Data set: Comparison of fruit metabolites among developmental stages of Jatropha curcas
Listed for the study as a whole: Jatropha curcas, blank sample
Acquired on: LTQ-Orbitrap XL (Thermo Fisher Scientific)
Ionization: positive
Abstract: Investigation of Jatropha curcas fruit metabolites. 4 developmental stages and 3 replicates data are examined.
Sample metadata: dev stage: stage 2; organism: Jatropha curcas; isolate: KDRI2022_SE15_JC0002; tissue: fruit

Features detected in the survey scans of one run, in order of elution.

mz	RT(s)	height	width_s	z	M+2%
904.214	1104	7.7e4	8	-	-
537.082	1104	7.4e4	10	-	-
235.185	1104	6.3e4	61	-	-
983.063	1106	4.8e5	12	1	13
938.293	1106	9.6e4	12	1	-
400.217	1106	7.8e4	7	-	-
776.203	1106	6.9e4	8	-	-
420.186	1108	6.2e5	10	1	-
138.055	1108	2.1e5	11	-	-
829.176	1108	6.5e4	11	-	-
165.055	1109	5.2e5	8	1	-
867.213	1109	3.4e5	10	1	16
192.069	1109	2.6e5	10	1	-
677.207	1109	2.2e5	8	1	-
822.245	1109	2.1e5	10	1	9
209.544	1109	1.6e5	15	2	-
353.663	1109	1.5e5	6	2	-
384.165	1109	1.3e5	10	-	-
190.050	1109	1.1e5	6	-	-
951.073	1109	1.0e5	17	1	-
207.101	1109	8.7e4	10	-	-
979.465	1109	8.0e4	13	2	-
701.165	1111	6.1e5	11	1	7
694.234	1111	5.9e5	10	1	8
356.134	1111	5.6e5	10	1	-
1039.266	1111	3.5e5	10	1	15
361.089	1111	2.8e5	11	1	-
147.046	1111	1.7e5	8	-	-
699.189	1111	1.6e5	10	1	-
527.131	1111	1.5e5	10	2	-
377.063	1111	1.5e5	11	1	-
147.047	1111	1.1e5	6	-	-
696.181	1111	1.0e5	6	2	-
147.041	1111	9.5e4	8	-	-
947.381	1111	6.4e4	13	1	-
358.081	1112	2.2e5	11	2	-
1006.210	1112	1.3e5	11	1	-
230.057	1112	1.2e5	13	-	-
507.212	1112	8.4e4	8	-	-
339.093	1112	8.1e4	11	-	-
408.180	1114	1.2e5	8	-	-
201.112	1114	1.1e5	10	-	-
380.191	1114	8.1e4	8	-	-
389.239	1116	2.3e5	9	-	-
288.192	1116	1.9e5	10	-	-
500.307	1116	1.9e5	7	1	-
668.109	1116	1.8e5	14	1	-
967.104	1117	1.3e5	11	1	15
263.139	1117	1.2e5	47	-	-
302.207	1119	4.4e5	9	1	-
953.089	1119	3.8e5	42	-	-
611.160	1119	3.3e5	13	1	-
651.082	1119	2.1e5	46	1	-
307.092	1119	1.6e5	9	-	-
1002.142	1119	1.6e5	11	1	16
952.105	1119	1.1e5	11	-	-
1155.276	1119	1.0e5	9	1	-
995.135	1119	6.9e4	13	1	-
153.127	1121	2.5e5	8	-	-
333.190	1121	8.3e4	8	-	-
276.134	1121	8.0e4	8	-	-
225.076	1121	6.8e4	8	-	-
351.201	1121	6.4e4	11	-	-
988.126	1123	3.1e5	34	1	-
445.265	1123	1.3e5	10	-	-
767.872	1123	9.3e4	10	2	-
288.134	1123	6.6e4	8	-	-
217.154	1125	7.8e4	10	-	-
209.117	1127	2.4e5	13	1	-
893.213	1127	2.3e5	10	1	12
406.207	1127	2.2e5	12	-	-
265.154	1127	2.1e5	10	-	-
619.092	1127	1.2e5	13	1	-
867.212	1127	7.8e4	12	-	-
355.102	1129	4.4e5	8	1	-
346.197	1129	2.1e5	11	1	-
193.049	1129	1.2e5	8	-	-
487.287	1129	9.2e4	8	-	-
587.066	1129	8.4e4	15	1	-
954.092	1131	1.8e5	46	-	-
637.103	1131	8.5e4	17	1	-
603.026	1131	7.6e4	11	-	-
143.039	1133	9.7e4	54	-	-
201.992	1133	7.0e4	49	-	-
1184.126	1135	4.6e5	17	1	19
307.092	1135	1.3e5	10	-	-
595.165	1136	2.5e5	19	1	-
420.186	1136	1.2e5	7	-	-
403.254	1136	7.7e4	9	-	-
272.149	1138	2.7e5	7	2	-
613.176	1138	1.8e5	17	1	-
630.202	1138	7.5e4	17	1	-
227.128	1140	5.3e5	9	-	-
406.207	1140	4.2e5	9	1	-
295.102	1140	1.0e5	9	-	-
388.254	1142	1.2e5	9	-	-
361.049	1142	9.6e4	9	-	-
648.091	1142	8.3e4	24	-	-
331.188	1142	6.7e4	9	-	-
114.091	1142	6.5e4	44	-	-
679.259	1142	6.4e4	7	-	-
1128.136	1144	6.3e5	9	1	19
139.039	1144	9.0e4	9	-	-
611.160	1144	8.9e4	17	-	-
1401.189	1144	8.7e4	7	-	-
216.094	1144	7.9e4	9	-	-
382.210	1145	4.5e5	9	2	-
169.049	1145	8.6e4	9	-	-
603.531	1145	6.3e4	11	-	-
647.087	1147	2.3e5	31	-	-
177.054	1147	2.0e5	6	1	-
682.124	1147	1.2e5	30	1	-
819.088	1147	6.5e4	20	1	-
431.250	1149	1.6e5	9	-	-
1002.142	1149	9.8e4	9	1	-
177.055	1151	4.6e5	7	1	-
352.186	1151	2.4e5	9	-	-
805.255	1151	1.5e5	9	-	-
525.118	1151	1.1e5	11	-	-
439.081	1151	7.8e4	11	-	-
251.149	1151	7.0e4	11	-	-
553.113	1151	6.5e4	11	-	-
285.097	1153	6.3e5	11	1	-
227.128	1153	5.6e5	9	1	-
873.281	1153	4.5e5	7	1	-
400.217	1153	4.4e5	11	1	-
406.207	1153	3.6e5	11	1	-
507.107	1153	3.3e5	11	1	-
419.133	1153	2.9e5	11	1	-
890.307	1153	2.5e5	7	1	11
825.317	1153	1.5e5	7	-	-
819.328	1153	1.4e5	7	1	-
567.165	1153	1.1e5	9	-	-
456.117	1153	1.1e5	7	-	-
273.075	1153	8.5e4	11	-	-
401.123	1153	7.5e4	9	-	-
897.239	1153	7.0e4	7	-	-
267.086	1153	6.9e4	11	-	-
1028.483	1155	1.4e5	9	2	-
324.642	1155	8.9e4	9	2	-
1389.226	1155	8.5e4	11	1	28
1073.241	1156	1.7e5	7	1	-
1090.267	1156	9.7e4	7	1	-
392.185	1156	8.2e4	7	-	-
287.149	1158	2.7e5	10	1	-
661.061	1158	2.1e5	8	-	-
797.046	1158	1.6e5	9	1	-
659.085	1158	1.1e5	8	-	-
1103.178	1158	1.1e5	8	-	-
466.228	1158	1.1e5	9	-	-
449.201	1158	8.4e4	8	-	-
358.542	1158	8.2e4	7	2	-
565.155	1158	7.9e4	10	1	-
1128.964	1158	7.2e4	7	-	-
467.154	1160	4.8e5	8	1	-
1419.164	1160	1.3e5	8	1	37
364.655	1162	6.4e5	8	2	-
532.543	1162	7.4e4	8	2	-
975.070	1163	2.5e5	16	1	-
524.520	1163	1.6e5	18	-	-
840.696	1163	1.5e5	6	2	-
991.045	1163	1.2e5	15	-	-
858.307	1163	1.1e5	15	-	-
1023.052	1163	1.0e5	16	-	-
977.046	1163	6.9e4	18	-	-
1286.957	1163	6.4e4	18	1	-
783.090	1165	1.3e5	13	-	-
993.077	1165	7.6e4	13	-	-
765.182	1166	3.4e5	8	2	-
537.048	1166	1.5e5	18	2	-
410.192	1166	1.0e5	8	-	-
577.276	1166	9.6e4	6	1	-
508.546	1166	7.3e4	16	2	-
857.972	1170	9.0e4	16	1	-
992.576	1170	8.0e4	13	-	-
858.641	1170	7.4e4	16	-	-
203.128	1171	1.6e5	8	-	-
516.534	1171	1.0e5	18	2	-
525.022	1171	8.9e4	16	2	-
992.048	1171	6.8e4	16	1	-
229.143	1173	1.2e5	8	-	-
654.129	1173	1.0e5	10	-	-
1111.110	1176	5.7e5	10	1	19
389.216	1176	3.3e5	10	1	-
639.082	1176	2.6e5	9	1	-
227.164	1176	1.4e5	10	1	-
1170.147	1176	7.9e4	9	-	-
1222.099	1176	6.3e4	12	1	-
986.109	1178	6.6e5	14	1	15
1133.091	1178	1.1e5	12	1	15
616.058	1178	1.0e5	12	2	-
603.531	1178	8.2e4	10	2	-
1093.099	1178	7.0e4	10	1	-
1149.065	1178	6.4e4	10	1	-
637.103	1180	1.7e5	18	1	-
379.197	1180	1.2e5	9	-	-
453.269	1181	1.1e5	9	-	-
432.280	1181	8.4e4	9	-	-
400.217	1183	1.7e5	9	1	-
619.092	1183	1.1e5	16	1	-
